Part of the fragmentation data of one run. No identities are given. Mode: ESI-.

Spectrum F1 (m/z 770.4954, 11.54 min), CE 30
strong (>30%): 253.218 267.233 279.233 295.265
medium (5-30%): 146.958 255.233 280.236 282.251 486.820 503.688

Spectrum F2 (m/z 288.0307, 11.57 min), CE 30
strong (>30%): 59.014
medium (5-30%): 203.973 227.973
weak (<5%): 185.964 228.982

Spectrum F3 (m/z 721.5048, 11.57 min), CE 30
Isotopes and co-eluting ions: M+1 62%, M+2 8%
strong (>30%): 87.971 103.355 108.503 202.013 715.680

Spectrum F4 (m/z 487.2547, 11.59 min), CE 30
strong (>30%): 59.014 87.008 100.879 112.083 239.146 249.055 352.393

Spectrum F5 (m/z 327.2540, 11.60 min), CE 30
strong (>30%): 59.014 327.257
medium (5-30%): 87.009

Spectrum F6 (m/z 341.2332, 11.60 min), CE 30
strong (>30%): 59.014 341.229
medium (5-30%): 50.020 69.914 87.009 284.803 323.260

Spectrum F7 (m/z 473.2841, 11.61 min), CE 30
strong (>30%): 59.014 473.283
medium (5-30%): 87.009 94.126

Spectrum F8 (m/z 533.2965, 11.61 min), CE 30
strong (>30%): 59.014 87.009 113.061 157.086

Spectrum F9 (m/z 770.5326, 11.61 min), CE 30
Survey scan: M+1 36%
strong (>30%): 267.233 295.264 770.536
medium (5-30%): 268.237 279.232
weak (<5%): 197.008 258.720 371.232

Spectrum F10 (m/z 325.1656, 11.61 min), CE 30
strong (>30%): 66.056

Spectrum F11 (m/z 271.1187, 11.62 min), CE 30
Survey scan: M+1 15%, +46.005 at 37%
strong (>30%): 59.014 87.009 271.122
medium (5-30%): 213.150

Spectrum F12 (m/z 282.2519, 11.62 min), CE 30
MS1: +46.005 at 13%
strong (>30%): 282.253
medium (5-30%): 67.844 69.869 97.447 123.754 141.864 186.958

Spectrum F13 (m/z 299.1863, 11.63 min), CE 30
strong (>30%): 59.014 87.009 217.003 299.189
medium (5-30%): 57.035 71.898 197.044 242.155 259.906

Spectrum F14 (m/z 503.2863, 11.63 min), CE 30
strong (>30%): 59.014
medium (5-30%): 57.982 87.009 136.034

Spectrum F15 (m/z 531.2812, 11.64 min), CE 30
strong (>30%): 59.014 62.001 103.049 192.894 389.962 417.834

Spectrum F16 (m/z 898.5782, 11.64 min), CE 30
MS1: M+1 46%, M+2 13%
strong (>30%): 141.017
medium (5-30%): 267.233
weak (<5%): 299.715 414.974 582.297 742.535

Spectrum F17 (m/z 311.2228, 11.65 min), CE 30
strong (>30%): 311.223
medium (5-30%): 100.873

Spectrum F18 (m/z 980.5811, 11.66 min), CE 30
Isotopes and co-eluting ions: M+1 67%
strong (>30%): 141.017
medium (5-30%): 108.000 115.866 149.885 223.967 301.822

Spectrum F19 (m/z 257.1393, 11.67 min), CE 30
strong (>30%): 57.035 87.009 97.066 153.094 155.072 213.114 257.141
medium (5-30%): 55.001 59.014 73.030 76.053 111.045 137.061

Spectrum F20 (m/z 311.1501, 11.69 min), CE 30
strong (>30%): 223.207

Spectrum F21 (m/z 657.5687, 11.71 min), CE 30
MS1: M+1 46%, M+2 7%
strong (>30%): 82.115 89.890 109.369 120.337 188.699

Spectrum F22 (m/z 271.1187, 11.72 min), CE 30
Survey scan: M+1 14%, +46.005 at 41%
strong (>30%): 59.014 271.121
medium (5-30%): 87.009 217.115 218.783

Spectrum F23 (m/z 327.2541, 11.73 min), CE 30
strong (>30%): 59.014 327.256
medium (5-30%): 125.045 158.901

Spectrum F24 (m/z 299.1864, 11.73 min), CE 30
strong (>30%): 57.034 59.014 87.009 217.005 281.177 299.189
medium (5-30%): 57.939 113.061 212.949

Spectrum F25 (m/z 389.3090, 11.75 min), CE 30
strong (>30%): 59.014
medium (5-30%): 83.418 87.009 99.045
weak (<5%): 82.773 85.254 91.690

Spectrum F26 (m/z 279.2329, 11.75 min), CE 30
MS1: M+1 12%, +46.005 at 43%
strong (>30%): 279.233
medium (5-30%): 71.830

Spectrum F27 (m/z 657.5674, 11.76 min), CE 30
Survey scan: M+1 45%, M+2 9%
strong (>30%): 87.701 162.363 224.457

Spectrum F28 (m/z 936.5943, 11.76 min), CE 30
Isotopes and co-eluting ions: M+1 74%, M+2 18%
strong (>30%): 141.017
medium (5-30%): 352.241 506.663 763.271

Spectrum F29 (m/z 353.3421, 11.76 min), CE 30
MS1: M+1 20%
strong (>30%): 353.345
medium (5-30%): 69.938 293.018

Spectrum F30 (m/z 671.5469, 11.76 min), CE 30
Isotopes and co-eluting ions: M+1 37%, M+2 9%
strong (>30%): 81.272 123.104 258.964

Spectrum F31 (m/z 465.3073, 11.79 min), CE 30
strong (>30%): 59.014 191.918 405.281 425.910

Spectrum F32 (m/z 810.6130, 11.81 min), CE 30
strong (>30%): 241.217 288.293
medium (5-30%): 287.286 466.294 737.584
weak (<5%): 168.043 224.070 736.578

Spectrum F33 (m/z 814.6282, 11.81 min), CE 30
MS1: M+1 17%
strong (>30%): 241.217 288.293 289.296 290.300 740.593
medium (5-30%): 242.220 243.223 291.303 468.295 739.590
weak (<5%): 98.032 112.979 467.302

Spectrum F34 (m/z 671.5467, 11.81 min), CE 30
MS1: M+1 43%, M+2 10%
strong (>30%): 109.740 117.458 140.012 334.045 336.314

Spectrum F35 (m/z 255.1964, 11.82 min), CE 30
strong (>30%): 255.197
weak (<5%): 130.081

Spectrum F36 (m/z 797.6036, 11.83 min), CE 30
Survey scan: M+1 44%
strong (>30%): 241.217 288.293
medium (5-30%): 288.330 289.296 737.582
weak (<5%): 114.087 119.889 136.101 153.115 193.175 286.992 500.882

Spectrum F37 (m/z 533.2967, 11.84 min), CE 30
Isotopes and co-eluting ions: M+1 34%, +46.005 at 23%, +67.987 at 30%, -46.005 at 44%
strong (>30%): 59.014 191.862 218.137 223.035

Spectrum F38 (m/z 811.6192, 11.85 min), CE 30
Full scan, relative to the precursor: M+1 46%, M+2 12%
strong (>30%): 241.217 288.293
medium (5-30%): 289.296 466.294 737.584
weak (<5%): 168.043 738.587

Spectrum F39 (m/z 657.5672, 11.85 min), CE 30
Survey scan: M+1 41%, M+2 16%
strong (>30%): 114.766 137.518 181.149 186.428 228.155 578.004

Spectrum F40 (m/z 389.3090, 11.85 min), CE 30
strong (>30%): 59.014
medium (5-30%): 50.428 74.263 78.746 103.345 124.428 155.473 163.575
weak (<5%): 75.380

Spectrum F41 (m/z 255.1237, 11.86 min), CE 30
strong (>30%): 133.065 255.125

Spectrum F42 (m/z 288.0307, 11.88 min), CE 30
strong (>30%): 59.014
medium (5-30%): 185.963 203.973 227.973
weak (<5%): 228.980

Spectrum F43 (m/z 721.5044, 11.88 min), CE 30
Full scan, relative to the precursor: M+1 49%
strong (>30%): 96.346 316.841 418.376 494.729

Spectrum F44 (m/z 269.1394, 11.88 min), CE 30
strong (>30%): 87.009

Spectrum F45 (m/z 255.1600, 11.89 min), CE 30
strong (>30%): 255.233
medium (5-30%): 255.197
weak (<5%): 255.087 255.123 255.162 255.261

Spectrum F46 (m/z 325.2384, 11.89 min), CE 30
strong (>30%): 325.236
medium (5-30%): 56.016 78.873 100.926 211.241 268.965 281.247

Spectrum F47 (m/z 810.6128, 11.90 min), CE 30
strong (>30%): 241.217 288.293
medium (5-30%): 287.286 466.294 736.577 737.584
weak (<5%): 168.043

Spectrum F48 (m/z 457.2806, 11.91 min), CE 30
strong (>30%): 59.014
medium (5-30%): 50.270 86.567 110.393

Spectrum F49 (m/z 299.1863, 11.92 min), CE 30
strong (>30%): 59.014 217.004 299.189
medium (5-30%): 221.122 223.910 226.014 291.717

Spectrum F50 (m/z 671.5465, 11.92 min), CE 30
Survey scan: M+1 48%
strong (>30%): 81.699 82.644 233.703 237.434 309.551 338.276

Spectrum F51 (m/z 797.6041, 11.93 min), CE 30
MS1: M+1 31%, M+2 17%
strong (>30%): 288.293
medium (5-30%): 241.219 279.232 281.249 288.255 306.254 737.583

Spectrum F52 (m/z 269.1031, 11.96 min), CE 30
strong (>30%): 198.889

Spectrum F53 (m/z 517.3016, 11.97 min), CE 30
strong (>30%): 59.014 417.458
medium (5-30%): 169.154 253.275 349.261

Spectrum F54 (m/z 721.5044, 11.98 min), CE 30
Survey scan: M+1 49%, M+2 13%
strong (>30%): 87.009 178.863 271.843 277.217 353.714 584.600

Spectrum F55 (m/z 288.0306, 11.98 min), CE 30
strong (>30%): 59.014
medium (5-30%): 185.963 203.974 227.973 228.980

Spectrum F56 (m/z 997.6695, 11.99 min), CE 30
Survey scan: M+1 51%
strong (>30%): 997.669
medium (5-30%): 110.854
weak (<5%): 126.506 168.304

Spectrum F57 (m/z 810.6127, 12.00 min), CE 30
strong (>30%): 241.218 287.286 288.293
medium (5-30%): 466.295 736.572 737.584
weak (<5%): 168.043 288.251 303.236 304.238

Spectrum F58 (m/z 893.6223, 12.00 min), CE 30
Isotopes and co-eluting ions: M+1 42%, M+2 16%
strong (>30%): 141.017
medium (5-30%): 143.918 301.219 337.367 531.146

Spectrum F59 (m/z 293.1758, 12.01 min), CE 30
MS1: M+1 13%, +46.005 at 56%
strong (>30%): 69.577 77.115 193.160 236.106 239.456 293.178
medium (5-30%): 61.263 67.385 145.477

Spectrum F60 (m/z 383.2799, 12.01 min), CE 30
strong (>30%): 52.078 89.543 114.449 134.006 137.236 383.283

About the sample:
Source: Caenorhabditis elegans
Instrument: Thermo Orbitrap ID-X Tribrid
Study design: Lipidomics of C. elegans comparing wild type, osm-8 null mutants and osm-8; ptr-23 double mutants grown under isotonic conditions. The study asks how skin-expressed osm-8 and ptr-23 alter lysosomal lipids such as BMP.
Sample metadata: medium: NGM plates with OP50, 51 mM NaCl; material: whole worms (day 1 adults); genotype: osm-8(dr170) mutant; method: negative mode lipidomics, C18; time: day 1 adult
Title: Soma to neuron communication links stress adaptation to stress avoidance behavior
